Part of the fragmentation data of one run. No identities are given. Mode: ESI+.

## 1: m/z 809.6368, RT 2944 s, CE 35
mz_array = [791.937, 622.380, 793.345, 720.385, 444.099, 580.664, 638.356, 685.844, 538.873, 523.751, 555.815, 549.350, 446.726, 774.783, 645.995, 749.966, 531.223, 561.114]
intensity_array = [100, 80, 69, 51, 41, 40, 31, 30, 25, 24, 23, 22, 20, 20, 18, 14, 14, 13]

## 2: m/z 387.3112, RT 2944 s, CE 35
mz_array = [135.066, 151.134, 119.063, 133.067, 137.047]
intensity_array = [100, 16, 13, 13, 2]

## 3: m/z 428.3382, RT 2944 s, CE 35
mz_array = [341.103, 388.319, 387.122, 404.815, 405.682, 358.392, 325.358, 410.905, 396.995, 404.042, 392.404, 288.029, 359.010]
intensity_array = [100, 41, 23, 14, 12, 9, 6, 4, 4, 4, 3, 2, 2]

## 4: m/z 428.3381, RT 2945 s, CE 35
mz_array = [387.231, 404.727, 341.017, 403.437]
intensity_array = [100, 47, 8, 2]

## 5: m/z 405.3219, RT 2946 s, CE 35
mz_array = [387.287, 388.320, 369.055, 389.153, 375.244, 363.706, 346.349, 344.998, 386.316, 251.176, 351.018, 377.216, 396.093, 341.891, 329.145, 349.288, 373.937, 237.208]
intensity_array = [100, 30, 11, 11, 11, 10, 9, 9, 9, 9, 8, 7, 7, 7, 6, 6, 5, 5]

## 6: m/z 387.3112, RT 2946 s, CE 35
mz_array = [135.109, 119.037, 151.115, 133.041, 137.060]
intensity_array = [100, 14, 14, 12, 3]

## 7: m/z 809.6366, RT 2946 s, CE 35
mz_array = [595.821, 459.340, 709.481, 476.933, 726.396, 793.484, 495.144, 737.446, 401.195, 719.287]
intensity_array = [100, 87, 86, 74, 62, 51, 33, 25, 24, 14]

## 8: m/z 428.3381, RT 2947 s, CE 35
mz_array = [341.078, 388.336, 387.221, 405.772, 411.251, 358.442, 325.022, 403.914, 270.968, 401.012, 342.194, 397.352, 353.271, 207.013, 401.872, 259.102]
intensity_array = [100, 75, 44, 28, 14, 12, 6, 5, 4, 3, 3, 3, 3, 2, 2, 2]

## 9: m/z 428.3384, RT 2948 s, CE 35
mz_array = [387.234, 404.664, 403.724, 341.032]
intensity_array = [100, 48, 7, 6]

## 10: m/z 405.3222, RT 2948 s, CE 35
mz_array = [387.365, 369.332, 356.401, 263.302, 386.759, 388.150, 377.421, 267.329, 219.157, 321.259, 373.281, 317.229, 347.365, 181.133, 155.139, 333.214, 193.206, 350.892]
intensity_array = [100, 65, 48, 35, 34, 34, 21, 14, 12, 12, 9, 9, 8, 8, 8, 7, 6, 6]

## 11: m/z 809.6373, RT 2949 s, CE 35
mz_array = [763.113, 795.252, 735.480, 488.758, 302.719, 539.416, 717.051, 722.598, 775.325, 704.065, 718.049, 648.309, 557.774, 533.527, 668.705, 599.077, 537.450, 452.148]
intensity_array = [100, 99, 87, 82, 78, 56, 50, 48, 44, 42, 42, 39, 34, 27, 27, 27, 27, 24]

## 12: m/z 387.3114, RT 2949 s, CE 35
mz_array = [135.016, 151.030, 133.091, 119.125, 136.956]
intensity_array = [100, 15, 12, 12, 3]

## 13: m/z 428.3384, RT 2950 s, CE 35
mz_array = [341.029, 388.290, 387.213, 405.384, 411.458, 358.265, 325.150, 404.446, 412.354, 342.105, 396.741, 356.818, 406.156, 382.396]
intensity_array = [100, 30, 23, 11, 11, 10, 7, 5, 5, 3, 2, 2, 2, 2]

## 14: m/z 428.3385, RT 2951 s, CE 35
mz_array = [387.256, 403.794, 341.111]
intensity_array = [100, 8, 5]

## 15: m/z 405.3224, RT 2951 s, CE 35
mz_array = [387.273, 370.255, 347.393, 271.333, 294.782, 375.244, 369.266, 329.312, 213.263, 365.294, 359.425, 301.208, 264.141, 277.140, 313.980, 144.181, 388.001, 183.238]
intensity_array = [100, 17, 11, 11, 8, 7, 7, 6, 5, 4, 4, 4, 4, 3, 3, 2, 2, 2]

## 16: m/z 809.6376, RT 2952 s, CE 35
mz_array = [422.911, 791.783, 792.488, 609.598, 712.750, 634.207, 529.589, 759.858, 556.517, 607.230, 492.359, 535.623, 723.802, 742.270, 361.073, 698.800, 760.503, 549.383]
intensity_array = [100, 100, 62, 53, 50, 47, 46, 40, 30, 28, 27, 24, 24, 22, 21, 21, 20, 19]

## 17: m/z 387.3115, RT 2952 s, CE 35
mz_array = [135.094, 151.023, 119.054, 133.065, 137.022]
intensity_array = [100, 15, 14, 11, 2]

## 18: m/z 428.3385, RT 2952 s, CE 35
mz_array = [341.111, 388.315, 405.782, 387.224, 404.706, 411.208, 325.227, 396.850, 410.506, 383.449, 398.057, 378.859]
intensity_array = [100, 27, 18, 17, 12, 10, 6, 4, 3, 3, 3, 2]

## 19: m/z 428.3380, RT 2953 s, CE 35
mz_array = [387.269, 404.669, 341.062, 403.736]
intensity_array = [100, 48, 7, 6]

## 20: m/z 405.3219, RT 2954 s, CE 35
mz_array = [387.287, 388.186, 191.192, 143.187, 370.952, 155.197, 344.131, 357.051, 378.462, 268.968, 342.042, 204.098, 149.021, 284.805, 275.328, 125.891, 193.178, 363.086]
intensity_array = [100, 25, 11, 7, 6, 6, 5, 5, 4, 4, 4, 4, 4, 4, 3, 3, 3, 3]

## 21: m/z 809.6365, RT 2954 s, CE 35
mz_array = [313.302, 793.684, 791.884, 721.492, 725.399, 652.697, 698.660, 751.784, 792.536, 520.147, 546.662, 386.174, 446.919, 766.660, 537.439, 782.457, 468.410, 269.270]
intensity_array = [100, 51, 45, 43, 35, 33, 27, 23, 19, 17, 16, 15, 15, 15, 14, 13, 12, 11]

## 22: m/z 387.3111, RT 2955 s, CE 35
mz_array = [135.105, 151.061, 119.068, 133.081, 137.101]
intensity_array = [100, 15, 13, 12, 2]

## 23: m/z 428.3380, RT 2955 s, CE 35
mz_array = [341.094, 388.333, 387.192, 404.223, 410.919, 405.459, 397.181, 358.112, 411.814, 358.902, 406.314, 349.228, 293.837, 383.192]
intensity_array = [100, 39, 37, 9, 9, 7, 5, 5, 4, 4, 3, 3, 3, 3]

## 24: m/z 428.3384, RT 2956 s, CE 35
mz_array = [387.201, 404.687, 341.092, 403.693, 409.127]
intensity_array = [100, 49, 8, 7, 2]

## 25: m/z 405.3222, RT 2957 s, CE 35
mz_array = [387.169, 388.190, 356.407, 155.074, 345.113, 235.144, 177.175, 271.085, 183.087, 211.101, 329.119, 173.025, 261.272, 310.784, 205.059, 282.132, 257.086, 374.083]
intensity_array = [100, 56, 18, 9, 9, 8, 7, 6, 6, 6, 5, 5, 4, 4, 4, 4, 3, 3]

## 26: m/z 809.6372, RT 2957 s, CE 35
mz_array = [515.669, 764.079, 775.570, 622.703, 558.387, 327.004, 743.276, 510.276, 792.713, 755.804, 754.205, 791.638, 766.557, 529.278, 491.140, 705.965, 750.563, 712.426]
intensity_array = [100, 83, 79, 68, 55, 53, 49, 46, 42, 39, 34, 34, 32, 28, 25, 25, 21, 12]

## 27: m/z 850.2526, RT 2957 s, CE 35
mz_array = [355.061, 814.333, 502.885, 429.038, 267.040, 281.068, 444.734, 341.024, 370.889, 325.229, 445.344, 576.627, 379.256, 831.755, 574.232, 339.259, 250.994, 636.651]
intensity_array = [100, 64, 32, 24, 20, 19, 18, 10, 9, 7, 7, 7, 6, 6, 5, 5, 5, 4]

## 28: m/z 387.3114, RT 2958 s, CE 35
mz_array = [135.066, 151.086, 133.094, 119.011, 137.067]
intensity_array = [100, 15, 13, 12, 2]

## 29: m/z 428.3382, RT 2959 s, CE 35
mz_array = [387.240, 404.741, 404.009, 341.194]
intensity_array = [100, 39, 12, 5]

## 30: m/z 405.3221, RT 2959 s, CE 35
mz_array = [387.301, 389.756, 388.261, 137.051, 371.369, 257.757, 263.202, 363.372, 354.910, 173.161, 164.173, 154.112, 205.110, 243.057, 152.151, 369.206, 337.199, 207.218]
intensity_array = [100, 11, 7, 7, 6, 6, 6, 5, 5, 5, 5, 4, 4, 4, 3, 3, 3, 3]

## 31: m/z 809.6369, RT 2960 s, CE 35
mz_array = [267.137, 782.842, 792.368, 764.475, 662.688, 299.876, 311.281, 508.870, 619.648, 727.759, 620.655, 498.418, 539.208, 353.247, 512.007, 526.556, 668.361, 645.718]
intensity_array = [100, 81, 71, 60, 55, 53, 47, 47, 47, 46, 46, 38, 35, 34, 29, 25, 22, 16]

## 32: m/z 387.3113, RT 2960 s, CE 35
mz_array = [135.056, 151.073, 119.085, 133.068]
intensity_array = [100, 14, 13, 13]

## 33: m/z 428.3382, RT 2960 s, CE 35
mz_array = [341.042, 388.207, 387.077, 404.827, 405.734, 396.936, 358.267, 411.426, 410.657, 359.092, 371.389, 381.703, 135.113, 401.331, 383.432, 271.108, 343.041]
intensity_array = [100, 32, 14, 11, 9, 8, 8, 7, 4, 4, 3, 3, 3, 3, 2, 2, 2]

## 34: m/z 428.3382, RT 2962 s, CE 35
mz_array = [387.259, 341.166]
intensity_array = [100, 4]

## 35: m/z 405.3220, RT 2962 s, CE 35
mz_array = [387.318, 388.441, 299.677, 215.036, 345.266, 361.316, 212.978, 252.862, 228.244, 167.016, 371.144, 368.930, 143.077, 333.763, 120.132, 155.000, 273.106, 320.847]
intensity_array = [100, 25, 7, 7, 7, 7, 7, 4, 4, 4, 4, 3, 3, 3, 3, 3, 3, 2]

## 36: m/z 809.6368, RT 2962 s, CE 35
mz_array = [792.581, 699.313, 405.465, 774.165, 595.225, 289.301, 478.299, 623.500, 760.994, 345.246, 373.684, 418.391, 577.710, 597.158, 435.389, 667.400]
intensity_array = [100, 43, 40, 39, 34, 29, 26, 22, 21, 15, 12, 9, 8, 8, 7, 7]

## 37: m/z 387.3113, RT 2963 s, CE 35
mz_array = [135.085, 151.097, 133.064, 119.006, 137.075]
intensity_array = [100, 14, 13, 12, 2]

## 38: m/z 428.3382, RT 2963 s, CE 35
mz_array = [341.098, 388.383, 387.469, 411.221, 404.673, 412.043, 397.265, 394.384, 409.845]
intensity_array = [100, 27, 17, 12, 8, 3, 2, 2, 2]

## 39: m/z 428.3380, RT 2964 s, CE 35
mz_array = [387.237, 404.793, 403.922, 341.135]
intensity_array = [100, 42, 8, 6]

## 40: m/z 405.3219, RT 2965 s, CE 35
mz_array = [387.224, 388.369, 345.231, 303.177, 347.378, 359.033, 225.211, 257.254, 155.125, 356.067, 361.312, 183.088, 377.205, 384.697, 299.866, 352.409, 266.094, 349.425]
intensity_array = [100, 34, 19, 14, 12, 9, 8, 8, 7, 7, 7, 6, 6, 5, 4, 4, 2, 2]

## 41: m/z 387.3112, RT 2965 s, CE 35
mz_array = [135.090, 151.032, 133.086, 119.046, 137.067]
intensity_array = [100, 16, 13, 13, 2]

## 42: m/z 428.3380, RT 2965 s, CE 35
mz_array = [341.085, 388.310, 404.770, 405.798, 387.151, 411.341, 358.754, 358.066, 342.879, 369.131]
intensity_array = [100, 43, 18, 15, 12, 8, 8, 5, 3, 2]

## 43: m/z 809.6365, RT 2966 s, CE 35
mz_array = [543.505, 517.242, 792.773, 635.631, 670.795, 750.415, 451.127, 475.172, 793.753, 718.460, 697.235, 381.169, 749.697, 748.106, 553.264, 509.776, 314.138, 530.320]
intensity_array = [100, 92, 78, 69, 68, 67, 65, 56, 56, 54, 51, 39, 38, 37, 32, 23, 21, 21]

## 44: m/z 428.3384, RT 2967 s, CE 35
mz_array = [387.225, 404.660, 341.142, 403.494]
intensity_array = [100, 56, 7, 4]

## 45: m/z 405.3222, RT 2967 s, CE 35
mz_array = [387.299, 255.145, 347.157, 327.990, 331.150, 174.893, 151.102, 370.002, 206.935, 303.164, 389.468, 316.680, 349.043, 365.050, 313.361, 141.943, 361.448, 395.709]
intensity_array = [100, 12, 11, 10, 10, 10, 8, 6, 6, 5, 5, 4, 4, 4, 4, 4, 3, 3]

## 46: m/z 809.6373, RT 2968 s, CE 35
mz_array = [793.367, 459.450, 750.764, 710.440, 620.671, 792.091, 603.751, 489.479, 471.307, 312.140, 313.334, 537.592, 669.325, 756.587, 538.282, 495.172, 775.378]
intensity_array = [100, 88, 81, 66, 54, 50, 47, 44, 42, 29, 29, 20, 18, 17, 16, 16, 15]

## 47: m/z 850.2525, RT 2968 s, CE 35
mz_array = [355.085, 814.490, 428.996, 502.853, 445.224, 267.133, 281.052, 341.001, 370.902, 265.107, 813.452, 623.809, 248.867, 562.828, 250.972, 831.133, 518.866, 576.344]
intensity_array = [100, 84, 33, 29, 28, 27, 24, 21, 18, 14, 12, 7, 7, 7, 6, 6, 5, 5]

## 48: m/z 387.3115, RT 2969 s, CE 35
mz_array = [135.038, 151.044, 133.059, 119.134]
intensity_array = [100, 15, 12, 12]

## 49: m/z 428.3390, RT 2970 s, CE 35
mz_array = [387.260, 404.683, 403.798, 341.135]
intensity_array = [100, 50, 8, 5]

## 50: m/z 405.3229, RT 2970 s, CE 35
mz_array = [387.328, 247.032, 332.997, 327.803, 388.381, 155.121, 363.003, 293.108, 359.371, 279.226, 360.306, 299.355, 363.983, 273.851, 337.128, 342.189, 258.318, 256.101]
intensity_array = [100, 16, 16, 14, 14, 12, 11, 9, 9, 8, 7, 6, 6, 6, 6, 6, 6, 6]

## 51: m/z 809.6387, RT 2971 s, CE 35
mz_array = [537.167, 469.455, 465.531, 336.181, 792.073, 564.052, 668.777, 561.689, 495.501, 553.112, 509.443, 580.360, 736.622, 358.662, 656.980]
intensity_array = [100, 57, 51, 46, 43, 35, 30, 26, 25, 22, 22, 21, 19, 15, 13]

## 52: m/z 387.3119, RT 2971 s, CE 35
mz_array = [135.040, 151.150, 119.068, 133.078, 137.071]
intensity_array = [100, 15, 13, 12, 3]

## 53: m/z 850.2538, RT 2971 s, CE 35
mz_array = [355.009, 814.378, 281.027, 371.104, 267.104, 428.894, 502.922, 324.989, 444.883, 341.038, 576.832, 370.408, 576.157, 265.141, 248.964, 592.998, 251.061, 759.492]
intensity_array = [100, 73, 59, 48, 33, 33, 30, 17, 17, 13, 13, 11, 11, 10, 10, 8, 7, 6]

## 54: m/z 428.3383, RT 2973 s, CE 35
mz_array = [387.235, 404.706, 341.101]
intensity_array = [100, 49, 9]

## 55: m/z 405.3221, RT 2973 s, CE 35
mz_array = [387.220, 388.316, 342.165, 386.409, 347.388, 249.094, 139.070, 180.968, 185.210, 135.082, 117.146, 239.193, 360.223, 389.338, 127.158, 255.271, 212.882, 175.094]
intensity_array = [100, 46, 24, 22, 19, 14, 12, 9, 8, 7, 7, 6, 6, 6, 6, 5, 5, 5]

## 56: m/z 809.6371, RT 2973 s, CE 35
mz_array = [791.676, 774.066, 792.323, 701.268, 719.727, 521.541, 743.032, 585.343, 568.134, 697.594, 558.799, 660.730, 508.311, 311.372, 535.138, 448.146, 288.947, 597.481]
intensity_array = [100, 58, 56, 52, 49, 44, 35, 26, 24, 23, 23, 23, 21, 18, 18, 12, 12, 12]

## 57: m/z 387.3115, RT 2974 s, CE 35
mz_array = [135.084, 151.103, 119.073, 133.038, 137.033]
intensity_array = [100, 15, 14, 12, 2]

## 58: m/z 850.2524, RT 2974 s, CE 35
mz_array = [814.303, 355.089, 267.095, 444.961, 428.962, 281.159, 370.986, 502.695, 341.039, 831.756, 325.202, 591.510, 518.684, 250.948, 800.249, 503.360, 419.268, 576.886]
intensity_array = [100, 90, 74, 45, 37, 34, 32, 21, 19, 16, 14, 11, 10, 10, 8, 8, 8, 8]

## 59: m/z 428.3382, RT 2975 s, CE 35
mz_array = [387.192, 404.730, 403.970, 341.040]
intensity_array = [100, 41, 10, 8]

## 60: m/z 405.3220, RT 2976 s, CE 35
mz_array = [387.076, 331.071, 387.933, 369.864, 279.300, 347.238, 283.343, 359.146, 345.159, 321.243, 133.110, 268.773, 356.392, 137.148, 270.877, 223.119, 285.147, 159.049]
intensity_array = [100, 26, 18, 14, 11, 10, 10, 10, 9, 9, 9, 9, 8, 7, 7, 6, 5, 5]

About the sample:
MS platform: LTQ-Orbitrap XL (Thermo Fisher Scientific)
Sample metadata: blank or medium control
Study: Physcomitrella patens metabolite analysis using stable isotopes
